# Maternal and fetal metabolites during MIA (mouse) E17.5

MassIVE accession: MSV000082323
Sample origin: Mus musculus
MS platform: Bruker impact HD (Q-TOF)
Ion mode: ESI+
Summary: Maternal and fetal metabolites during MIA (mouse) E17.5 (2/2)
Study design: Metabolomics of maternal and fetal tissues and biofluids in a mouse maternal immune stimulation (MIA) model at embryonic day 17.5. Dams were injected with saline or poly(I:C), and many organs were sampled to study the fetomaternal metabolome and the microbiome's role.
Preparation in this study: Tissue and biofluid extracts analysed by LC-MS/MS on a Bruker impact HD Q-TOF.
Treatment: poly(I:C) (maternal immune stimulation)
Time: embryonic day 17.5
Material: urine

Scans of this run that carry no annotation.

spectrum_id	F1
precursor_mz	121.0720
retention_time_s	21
mz	Relative
121.0731	999
115.0186	62
109.0361	80
93.0707	45
79.0467	51

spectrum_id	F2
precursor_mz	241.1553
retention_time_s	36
mz	Relative
241.1532	999
225.1575	100
223.9541	50
219.0170	54
202.0103	48
198.0267	64
197.0347	70
195.1528	52
195.0610	71
178.0901	43
170.1205	57
169.0963	43
132.0102	61
123.0557	43
123.0303	77
122.0250	334
120.0820	45
119.0163	116
115.0936	54
112.0708	55
100.0721	57
84.0729	43

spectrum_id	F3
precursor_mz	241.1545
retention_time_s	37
mz	Relative
241.1545	999
237.0282	83
225.1556	164
223.1628	80
218.8098	76
218.0018	56
201.1149	52
197.0378	99
196.0994	69
192.0346	135
191.0590	56
180.0549	56
166.0482	81
162.0546	123
158.0500	58
142.1035	74
141.0979	61
132.0076	70
129.9977	58
107.0504	54
100.0753	101
74.9895	90

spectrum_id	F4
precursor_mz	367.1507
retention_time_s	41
mz	Relative
367.1520	999
351.1266	98
349.1489	104
276.1214	106
270.0742	128
261.9855	80
254.0766	117
247.1092	247
230.0836	470
229.0941	77
224.0627	106
212.0713	205
202.0922	120
200.9883	88
184.0758	125
183.1016	82
181.0887	85
172.0993	82
168.0763	170
160.0810	226
159.0894	74
156.0752	109

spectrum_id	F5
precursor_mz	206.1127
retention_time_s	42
mz	Relative
195.0038	73
190.0520	59
177.9738	43
175.0580	81
172.9570	78
162.0478	59
160.0400	57
147.0850	130
146.0820	999
145.0778	103
144.0676	67
141.0781	38
135.9451	54
135.0761	62
128.0717	43
127.0746	62
125.0567	49
111.0458	49
76.0387	346
75.0418	116

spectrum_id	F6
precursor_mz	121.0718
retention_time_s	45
mz	Relative
103.0535	999
96.9942	879

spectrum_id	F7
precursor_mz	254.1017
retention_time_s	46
mz	Relative
254.1019	999
237.1319	124
237.0612	91
230.9338	98
210.1070	328
205.0753	95
203.0908	157
195.1138	87
174.0659	98
166.0781	91
164.0896	160
163.0411	120
159.0271	109
149.8335	98
140.0261	102
137.0419	98
132.0348	109
126.0532	135
123.0803	95
120.0783	106
109.0344	120
84.0822	117

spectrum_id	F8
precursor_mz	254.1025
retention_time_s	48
mz	Relative
254.1033	999
237.1252	57
226.1163	54
212.1360	66
212.0356	48
210.1098	106
195.0833	48
192.1223	62
190.0308	45
180.9885	54
177.0137	45
175.0375	61
165.1012	50
159.0253	73
153.0172	47
151.0619	57
137.0458	97
126.0538	88
122.0986	54
111.0471	48
84.0837	54
81.0699	47

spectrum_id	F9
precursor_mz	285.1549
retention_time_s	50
mz	Relative
283.1212	154
263.9911	116
235.2371	181
219.9503	123
206.0462	150
189.1241	116
180.1122	170
178.0911	235
161.0419	127
156.0781	123
154.0622	999
154.0353	150
153.0409	251
152.0633	301
151.0623	725
148.0108	112
130.0342	162
118.1473	112
112.0534	413
110.0693	177
105.0707	185
86.0937	139

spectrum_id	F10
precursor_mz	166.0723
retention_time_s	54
mz	Relative
166.0705	999
162.0063	82
150.0185	88
149.0431	102
147.0223	115
140.0315	147
139.0899	72
138.0526	82
137.0577	95
135.0206	72
134.0089	85
123.9866	102
123.0401	65
121.0327	62
120.0800	357
116.9924	105
111.0825	88
109.0495	65
102.9702	95
98.9827	75
84.9598	82
80.0488	72

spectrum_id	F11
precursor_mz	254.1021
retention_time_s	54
mz	Relative
254.1005	999
245.0357	68
236.0630	120
210.1161	122
210.0546	63
208.0834	70
207.0223	70
199.0272	93
193.0437	61
188.9977	72
182.9805	79
175.1272	90
173.0422	79
168.0576	72
160.0764	66
157.9881	66
146.0311	66
126.0519	79
125.0963	102
121.0349	127
120.0439	72
110.0275	59

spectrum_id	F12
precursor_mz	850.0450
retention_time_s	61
mz	Relative
850.0467	275
809.0026	156
807.9967	999
787.2720	45
701.6581	48
693.9919	52
676.0031	100
622.0342	39
583.9954	59
493.0933	45
492.1519	46
409.8222	46
372.1512	38
360.0064	40
355.0780	43
339.9588	51
245.9418	46
244.9232	42
236.9535	51
228.9034	43
183.9520	38
120.0413	36

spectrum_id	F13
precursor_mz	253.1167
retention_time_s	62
mz	Relative
253.1188	999
248.9979	215
245.1080	110
235.1218	118
234.1204	125
233.0099	161
231.0360	133
216.0934	110
210.1374	110
210.1126	110
194.0240	118
192.9963	114
192.0256	208
175.0338	106
169.0165	110
165.0975	192
164.0689	196
147.0106	110
138.0192	118
137.0472	145
120.0302	102
113.9682	106

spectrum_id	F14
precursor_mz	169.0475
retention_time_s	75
mz	Relative
169.0477	999
165.0464	139
165.0061	115
141.0252	91
129.9634	81
126.0269	105
123.9053	86
123.0646	186
123.0433	177
122.0600	148
93.0296	96
89.0587	287
81.0722	139

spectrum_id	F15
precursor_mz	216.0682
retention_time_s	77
mz	Relative
216.0687	999
212.0668	76
207.0543	135
201.1486	96
200.0962	135
200.0368	92
199.1452	86
197.0306	76
184.0734	112
161.0451	109
159.0327	76
158.0817	99
142.0872	79
135.0786	102
135.0466	99
130.0499	92
129.0721	82
116.0734	73
109.0978	73
102.9725	86
84.9579	89
81.0716	99

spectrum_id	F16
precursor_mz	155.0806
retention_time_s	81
mz	Relative
155.0786	999
143.9919	111
143.0588	72
142.0217	98
139.0389	52
137.0437	65
134.0413	82
127.0864	196
113.9645	82
113.9464	72
100.0415	108
84.0795	147
77.0158	108

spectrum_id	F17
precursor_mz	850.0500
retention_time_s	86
mz	Relative
850.0491	181
809.9001	33
808.9943	123
807.9989	999
807.8494	40
694.0041	35
677.0160	33
675.9888	146
655.9738	54
606.0439	31
602.2861	33
600.5714	33
597.1055	38
589.1198	31
547.9744	36
478.0395	34
443.0446	40
359.8176	42
329.9901	36
319.9367	32
247.9324	41
245.9339	54

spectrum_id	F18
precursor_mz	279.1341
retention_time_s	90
mz	Relative
279.1376	999
277.1230	84
263.1111	159
244.0563	92
232.1150	259
232.0691	100
229.1077	134
225.0065	92
198.0090	134
189.0975	92
187.0830	159
183.0667	351
165.0530	92
136.0688	96
135.0457	150
133.0499	105
132.0652	585
131.0472	88
122.0719	84
120.1001	159
120.0800	125
116.0722	100

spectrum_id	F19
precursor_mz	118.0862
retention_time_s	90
mz	Relative
118.0869	999
82.9568	115

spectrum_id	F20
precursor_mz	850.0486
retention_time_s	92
mz	Relative
850.0481	291
809.9797	36
809.0007	138
808.0021	999
675.9812	92
656.9882	36
635.9647	39
563.9807	45
543.9697	45
405.1088	36
394.0236	32
337.9409	46
271.1219	32
255.0843	40
255.0171	31
240.9485	32
194.0866	40
185.9473	31
86.0984	32

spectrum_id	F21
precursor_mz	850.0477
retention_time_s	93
mz	Relative
850.0415	341
809.0035	110
807.9966	999
675.9791	89
675.9258	41
675.8649	41
563.9780	44
560.9766	59
530.9771	68
523.9615	50
382.1095	41
359.1837	41
304.1536	42
277.9815	46
257.9798	40
248.0656	46
242.1887	40
236.9624	87
234.9632	67
195.0732	41
187.0528	40
185.9518	50

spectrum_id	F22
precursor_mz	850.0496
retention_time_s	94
mz	Relative
850.0546	262
809.0104	225
807.9979	999
807.8829	48
691.0261	34
675.9829	70
655.9847	77
576.0200	34
563.9650	42
561.2207	35
523.9659	45
401.2606	46
388.9974	38
350.0209	41
337.9507	36
287.1098	37
257.9800	74
182.0752	36
181.0592	37
177.9789	41
175.9898	43
166.0180	71

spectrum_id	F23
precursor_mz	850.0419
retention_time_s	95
mz	Relative
850.0523	200
810.0092	38
808.9861	160
808.0013	999
807.8317	33
676.9642	44
675.9771	105
655.9753	42
613.5693	37
543.9525	35
429.0314	32
413.0599	31
403.0415	33
370.1520	40
369.0421	31
257.9828	78
250.7956	44
236.1125	32
226.9699	35
209.0787	34
185.9524	40

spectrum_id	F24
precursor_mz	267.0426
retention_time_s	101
mz	Relative
250.1490	102
250.1073	124
244.0258	91
244.0004	91
225.1192	80
219.0263	94
214.0303	69
207.0744	138
205.0321	134
200.0374	156
190.0459	73
177.9973	87
165.0710	84
164.0687	999
161.0383	87
138.0433	102
135.0637	87
120.0795	69
118.0650	84
113.9638	305
109.0870	80
97.9663	84

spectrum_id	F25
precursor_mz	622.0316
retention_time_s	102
mz	Relative
622.0286	999
588.5107	66
584.0181	80
558.0475	78
540.0124	89
477.9872	63
452.9703	59
429.9991	55
417.2402	55
416.9446	53
411.1039	59
393.9723	72
367.0695	59
309.9804	51
309.0099	66
287.9490	99
284.1337	66
254.9919	63
245.9397	129
227.0916	66
202.9949	68
144.9818	72

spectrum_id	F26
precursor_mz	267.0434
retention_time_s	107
mz	Relative
265.1245	125
248.0911	71
247.8676	107
246.0608	120
244.0122	85
207.0765	147
206.0435	71
189.0186	138
178.0494	94
172.0104	112
171.0331	120
170.0300	85
165.0722	120
165.0579	94
164.0703	999
153.0942	107
132.0401	161
131.9776	187
127.9734	138
115.9796	174
113.9623	174
103.0460	116

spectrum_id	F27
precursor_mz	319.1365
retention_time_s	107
mz	Relative
319.1377	999
307.1374	93
295.9848	102
291.0850	146
283.7425	126
276.9711	118
263.1113	138
257.0779	126
257.0328	110
228.0787	126
227.0884	601
203.0670	89
202.9987	102
188.0697	85
180.0613	154
163.0313	93
160.0954	500
132.0404	244
125.0944	118
88.0393	93
85.0644	106
76.0378	175

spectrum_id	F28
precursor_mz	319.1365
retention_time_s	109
mz	Relative
319.1408	999
317.1362	110
304.0574	127
303.0580	93
300.1584	89
299.1045	117
291.0574	106
276.9825	189
267.0807	89
260.0569	113
241.1023	86
238.0397	96
227.0901	130
214.0423	110
205.0421	82
199.9724	106
189.0443	86
171.0490	89
168.0399	117
162.9580	86
160.0973	374
85.0643	93

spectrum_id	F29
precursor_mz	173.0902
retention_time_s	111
mz	Relative
169.0121	111
168.0175	98
164.0296	94
162.0036	106
157.0487	179
155.0836	336
151.0570	140
150.0175	145
146.0597	89
144.1008	119
139.0720	89
130.0864	999
122.0152	89
115.0369	68
113.9679	149
101.9629	89
101.9382	115
100.0754	77
95.0490	68
85.0637	72
84.9586	98
84.0806	374

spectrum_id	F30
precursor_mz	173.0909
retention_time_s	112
mz	Relative
168.0557	164
168.0209	104
162.0140	143
158.0122	108
157.0838	108
157.0432	74
157.0113	82
156.9646	112
155.1087	87
154.0860	121
150.0162	268
143.9975	246
138.0561	108
130.0888	999
115.0769	65
102.9712	203
98.9848	147
97.9796	74
84.9592	82
